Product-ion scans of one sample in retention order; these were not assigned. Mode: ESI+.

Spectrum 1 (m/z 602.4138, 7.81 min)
BEGIN PEAKS
[184.0742,1000]
[341.3026,397]
[104.1123,276]
[602.4186,149]
[155.0110,138]
[124.9989,83]
[342.3075,80]
[185.0793,64]
END PEAKS

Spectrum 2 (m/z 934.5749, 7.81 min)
BEGIN PEAKS
[341.3040,1000]
[524.3696,626]
[526.3148,354]
[421.2685,290]
[508.3006,224]
[184.0735,194]
[342.3075,183]
[525.3685,125]
[106.0545,122]
[104.1083,91]
[155.0157,70]
[260.0506,70]
[558.3469,55]
[369.3309,54]
[527.3257,54]
[509.3035,49]
[422.2705,47]
[506.3632,45]
[88.0450,40]
END PEAKS

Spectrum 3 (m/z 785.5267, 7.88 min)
BEGIN PEAKS
[431.2494,1000]
[184.0737,568]
[432.2554,227]
[433.2616,78]
[191.0090,43]
[169.0287,42]
[377.2605,41]
END PEAKS

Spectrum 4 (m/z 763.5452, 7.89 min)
BEGIN PEAKS
[169.0278,1000]
[184.0739,947]
[113.0035,266]
[409.2680,131]
[187.0380,109]
[185.0762,82]
[297.2764,70]
[221.2234,50]
[410.2755,46]
[170.0296,43]
END PEAKS

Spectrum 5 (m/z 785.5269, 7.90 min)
BEGIN PEAKS
[431.2502,1000]
[184.0744,730]
[432.2522,251]
[433.2579,50]
[377.2682,42]
END PEAKS

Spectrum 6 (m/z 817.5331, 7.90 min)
BEGIN PEAKS
[169.0274,1000]
[461.2613,398]
[409.2693,222]
[184.0748,210]
[297.2738,117]
[170.0297,68]
[113.0056,58]
[339.2874,50]
[221.2251,49]
END PEAKS

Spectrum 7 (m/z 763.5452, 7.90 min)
BEGIN PEAKS
[184.0747,1000]
[169.0274,556]
[113.0031,162]
[187.0366,97]
[185.0777,94]
[409.2715,93]
END PEAKS

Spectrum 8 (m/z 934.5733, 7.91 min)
BEGIN PEAKS
[341.3022,1000]
[524.3698,518]
[526.3155,375]
[342.3079,255]
[421.2691,207]
[184.0723,195]
[525.3710,173]
[527.3097,155]
[106.0544,147]
[260.0553,135]
[354.2984,110]
[509.2989,106]
[88.0458,98]
[508.3076,93]
[104.1087,78]
[155.0110,65]
[580.3405,43]
[524.3052,40]
END PEAKS

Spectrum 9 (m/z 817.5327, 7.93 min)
BEGIN PEAKS
[169.0278,1000]
[113.0042,163]
[184.0741,119]
[409.2669,116]
[461.2574,98]
[297.2790,76]
[170.0300,66]
[221.2296,50]
END PEAKS

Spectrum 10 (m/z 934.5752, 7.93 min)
BEGIN PEAKS
[341.3035,1000]
[524.3668,741]
[526.3102,641]
[421.2701,323]
[508.3009,239]
[342.3027,230]
[106.0560,190]
[184.0730,186]
[525.3690,164]
[354.2994,134]
[527.3146,130]
[422.2630,111]
[580.3309,73]
[581.3363,73]
[509.3033,64]
[576.3911,61]
[155.0118,60]
[574.3894,55]
[355.2970,48]
END PEAKS

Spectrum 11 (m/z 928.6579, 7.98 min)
BEGIN PEAKS
[574.3879,1000]
[575.3875,316]
[104.1112,242]
[515.3095,200]
[524.3721,143]
[576.3930,83]
END PEAKS

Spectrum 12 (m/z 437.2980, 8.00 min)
BEGIN PEAKS
[113.0030,1000]
[169.0274,583]
[340.3169,109]
[155.0131,76]
[95.0909,55]
[109.1062,51]
[123.1215,47]
[139.0240,47]
[102.0905,46]
[283.2672,45]
[313.2730,43]
END PEAKS

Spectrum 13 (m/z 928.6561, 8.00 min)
BEGIN PEAKS
[574.3834,1000]
[575.3856,337]
[104.1116,171]
[515.3110,150]
[524.3674,74]
[576.3923,69]
[546.3519,61]
[516.3035,46]
[576.3155,42]
END PEAKS

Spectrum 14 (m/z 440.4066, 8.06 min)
BEGIN PEAKS
[340.3206,1000]
[283.2626,501]
[102.0943,476]
[113.0020,254]
[440.4065,233]
[169.0259,132]
[341.3193,129]
[98.9888,126]
[283.2206,99]
[155.0146,94]
[284.2601,91]
[313.2755,82]
[300.2878,78]
[123.0857,73]
[85.0340,71]
[123.1228,69]
[84.0869,65]
[82.0804,64]
[148.1025,55]
[175.1261,53]
[301.2958,52]
[425.1674,50]
[95.0917,49]
[309.1603,49]
[333.1987,48]
[371.6616,47]
[111.1170,46]
[116.9970,46]
[127.0168,45]
END PEAKS

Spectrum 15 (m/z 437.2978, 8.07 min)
BEGIN PEAKS
[113.0034,1000]
[169.0277,369]
[283.2607,152]
[95.0891,99]
[340.3200,78]
[98.9861,76]
[109.1043,60]
[81.0785,47]
[313.2762,41]
END PEAKS

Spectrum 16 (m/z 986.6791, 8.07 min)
BEGIN PEAKS
[578.4201,1000]
[579.4213,445]
[104.1094,211]
[184.0754,181]
[548.2973,159]
[552.4097,94]
[580.4269,74]
[341.3024,72]
[578.3342,71]
[553.4067,66]
[546.3494,61]
[576.3300,61]
[580.3608,59]
[369.3389,55]
[396.3612,54]
[524.3972,53]
[155.0105,52]
[207.9975,49]
[574.3845,49]
[395.3513,48]
[489.3074,47]
[562.3566,41]
END PEAKS

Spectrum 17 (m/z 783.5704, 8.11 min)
BEGIN PEAKS
[403.2794,1000]
[404.2829,244]
[184.0748,178]
END PEAKS

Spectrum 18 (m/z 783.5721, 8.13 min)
BEGIN PEAKS
[403.2797,1000]
[184.0740,902]
[404.2829,193]
[146.9870,61]
END PEAKS

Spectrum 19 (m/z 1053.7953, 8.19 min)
BEGIN PEAKS
[725.5515,1000]
[726.5570,463]
[666.4905,122]
[727.5608,85]
[373.2105,45]
[723.5362,41]
END PEAKS

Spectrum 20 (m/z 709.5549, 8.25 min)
BEGIN PEAKS
[353.2646,1000]
[379.2800,778]
[354.2676,179]
[380.2833,177]
[377.2647,168]
[378.2691,43]
END PEAKS

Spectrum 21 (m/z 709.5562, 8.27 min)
BEGIN PEAKS
[353.2639,1000]
[379.2796,821]
[354.2679,204]
[380.2835,191]
[377.2641,89]
END PEAKS

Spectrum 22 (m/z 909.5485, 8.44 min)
BEGIN PEAKS
[553.2511,1000]
[554.2543,331]
[169.0287,203]
[475.2771,86]
[341.2978,63]
[436.2845,57]
[133.0906,44]
END PEAKS

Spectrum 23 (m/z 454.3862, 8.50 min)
BEGIN PEAKS
[113.0039,1000]
[169.0272,750]
[85.0340,639]
[341.3008,491]
[120.0845,483]
[187.0367,184]
[454.3801,175]
[144.1035,152]
[95.0907,131]
[156.9665,88]
[109.1043,85]
[342.3045,81]
[114.0077,61]
[166.0907,61]
[175.9791,61]
[354.3342,59]
[91.0563,57]
[96.0226,56]
[121.0881,56]
[313.2793,54]
[421.1385,52]
[84.9996,49]
[267.2686,49]
[421.2077,48]
[297.2837,46]
[326.2152,46]
[149.0126,44]
[121.1036,44]
[151.1416,44]
[155.1060,44]
[107.0930,43]
[131.0494,42]
[140.0698,42]
[451.2179,42]
[196.9626,40]
[293.2791,40]
END PEAKS

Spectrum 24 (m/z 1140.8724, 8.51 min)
BEGIN PEAKS
[784.5827,1000]
[780.5513,682]
[785.5811,543]
[782.5576,501]
[781.5638,232]
[810.5906,229]
[184.0731,204]
[783.5593,190]
[809.5814,159]
[786.5973,154]
[811.5945,124]
[205.1604,98]
[725.4991,96]
[726.5042,96]
[808.5985,79]
[86.1014,78]
[614.4137,77]
[703.5722,77]
[725.3983,68]
[780.4652,66]
[751.5260,63]
[928.5806,63]
[806.5562,60]
[787.5906,59]
[805.5449,59]
[779.6377,58]
[504.2367,57]
[519.1619,57]
[632.0718,56]
[689.5740,56]
[693.5714,56]
[740.5624,55]
[1138.7878,55]
END PEAKS

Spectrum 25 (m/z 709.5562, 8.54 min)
BEGIN PEAKS
[379.2812,1000]
[350.3007,363]
[184.0739,290]
[353.2668,268]
[380.2786,151]
[325.2077,77]
[89.0687,66]
[133.0894,63]
[351.2939,61]
[185.0789,58]
[350.2169,52]
[179.1228,52]
[313.2127,51]
[280.2070,49]
[352.2207,48]
[103.0765,47]
[113.0695,40]
END PEAKS

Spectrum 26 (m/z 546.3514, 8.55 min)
BEGIN PEAKS
[487.2760,1000]
[104.1104,509]
[146.9815,296]
[341.3017,267]
[488.2759,221]
[461.2595,197]
[546.3472,150]
[119.0880,123]
[86.1029,107]
[443.2410,87]
[189.9843,81]
[342.3153,75]
[176.9982,62]
[489.2904,60]
[489.3773,59]
[462.2739,52]
[105.1189,44]
[146.9605,44]
[485.2754,44]
[222.1839,43]
[269.1446,43]
[527.2933,43]
[181.1649,42]
[234.1176,41]
END PEAKS

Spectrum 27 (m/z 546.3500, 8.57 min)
BEGIN PEAKS
[487.2767,1000]
[104.1106,438]
[146.9830,344]
[341.3014,224]
[488.2787,218]
[546.3462,128]
[342.3042,93]
[489.2820,55]
[105.1153,54]
[86.1002,46]
END PEAKS

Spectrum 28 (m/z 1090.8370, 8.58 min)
BEGIN PEAKS
[784.5797,1000]
[785.5847,485]
[782.5640,254]
[786.5880,158]
[783.5614,115]
[780.5571,87]
[725.5049,79]
[781.5628,68]
END PEAKS

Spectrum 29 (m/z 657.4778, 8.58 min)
BEGIN PEAKS
[351.2253,1000]
[352.2300,291]
[353.2646,103]
END PEAKS

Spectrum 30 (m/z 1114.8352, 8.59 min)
BEGIN PEAKS
[810.5948,1000]
[808.5819,615]
[784.5799,515]
[811.6070,503]
[785.5842,255]
[782.5532,196]
[805.5511,195]
[804.5498,189]
[809.5820,184]
[809.6429,168]
[184.0757,151]
[812.5867,140]
[806.5544,139]
[781.5765,120]
[89.0644,101]
[783.5729,100]
[807.5544,98]
[786.5784,94]
[751.5231,92]
[805.6025,91]
[723.4797,87]
[808.5262,85]
[725.5060,82]
[745.4743,72]
[546.2734,65]
[743.5422,65]
[103.0846,64]
[279.1905,63]
[756.5387,63]
[501.3226,62]
[726.5234,61]
[106.0519,58]
[778.5696,57]
[129.0910,56]
[218.1682,55]
[566.2582,55]
END PEAKS

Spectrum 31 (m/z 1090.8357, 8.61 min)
BEGIN PEAKS
[784.5798,1000]
[785.5855,497]
[782.5658,245]
[783.5667,167]
[786.5922,117]
[725.5123,70]
[780.5522,66]
[781.5786,40]
END PEAKS

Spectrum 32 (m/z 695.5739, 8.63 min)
BEGIN PEAKS
[339.2855,1000]
[379.2800,823]
[380.2836,203]
[340.2901,184]
[377.2617,49]
END PEAKS

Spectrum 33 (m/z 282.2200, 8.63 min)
BEGIN PEAKS
[134.0997,1000]
[282.2222,293]
[210.1238,113]
[135.0990,68]
[106.0691,61]
[123.0793,58]
[120.0868,56]
[109.0949,50]
[105.0716,44]
[212.1456,44]
[97.0719,42]
[148.1127,42]
[202.1014,41]
END PEAKS

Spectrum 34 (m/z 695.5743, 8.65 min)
BEGIN PEAKS
[339.2846,1000]
[379.2798,997]
[380.2826,349]
[340.2874,213]
[337.2666,73]
[377.2628,66]
[381.2852,61]
END PEAKS

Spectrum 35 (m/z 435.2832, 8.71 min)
BEGIN PEAKS
[113.0031,1000]
[169.0287,357]
[95.0896,116]
[109.1052,50]
[155.0151,47]
END PEAKS

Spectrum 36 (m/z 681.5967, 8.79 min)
BEGIN PEAKS
[365.3004,1000]
[339.2845,357]
[366.3023,267]
[363.2845,145]
[340.2895,83]
[364.2846,46]
END PEAKS

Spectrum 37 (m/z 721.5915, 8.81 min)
BEGIN PEAKS
[365.3001,1000]
[379.2785,465]
[377.2400,238]
[366.3027,220]
[363.2837,170]
[184.0728,137]
[380.2833,88]
[378.2449,58]
[381.2899,43]
[364.2886,43]
END PEAKS

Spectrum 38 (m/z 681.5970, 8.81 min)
BEGIN PEAKS
[365.3000,1000]
[339.2858,477]
[366.3041,239]
[363.2843,141]
[340.2884,115]
[364.2863,74]
[377.2391,61]
END PEAKS

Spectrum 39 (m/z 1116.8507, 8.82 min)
BEGIN PEAKS
[784.5803,1000]
[785.5806,440]
[782.5647,310]
[780.5496,165]
[786.5846,109]
[783.5552,106]
[781.5517,89]
[725.5046,73]
[810.5918,45]
END PEAKS

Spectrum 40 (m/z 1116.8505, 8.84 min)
BEGIN PEAKS
[784.5823,1000]
[785.5842,452]
[782.5676,247]
[783.5656,200]
[786.5767,146]
[810.5881,127]
[780.5538,117]
[804.5590,106]
[86.1023,88]
[756.5481,87]
[184.0741,83]
[249.1842,82]
[336.7465,68]
[781.5378,68]
[811.5983,65]
[281.1998,62]
[89.0671,60]
[786.6603,60]
[723.4876,59]
[805.5599,54]
[725.4943,53]
[347.1443,52]
[546.3573,51]
[115.0792,49]
[381.2441,49]
[837.6797,49]
[147.1101,49]
END PEAKS

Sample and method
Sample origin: Mus musculus
Instrument: maXis 4G
Material: colon
Treatment: taurocholic acid gavage
Extract: methanol-water (7:3)
Project: Bile acids gavage experiment
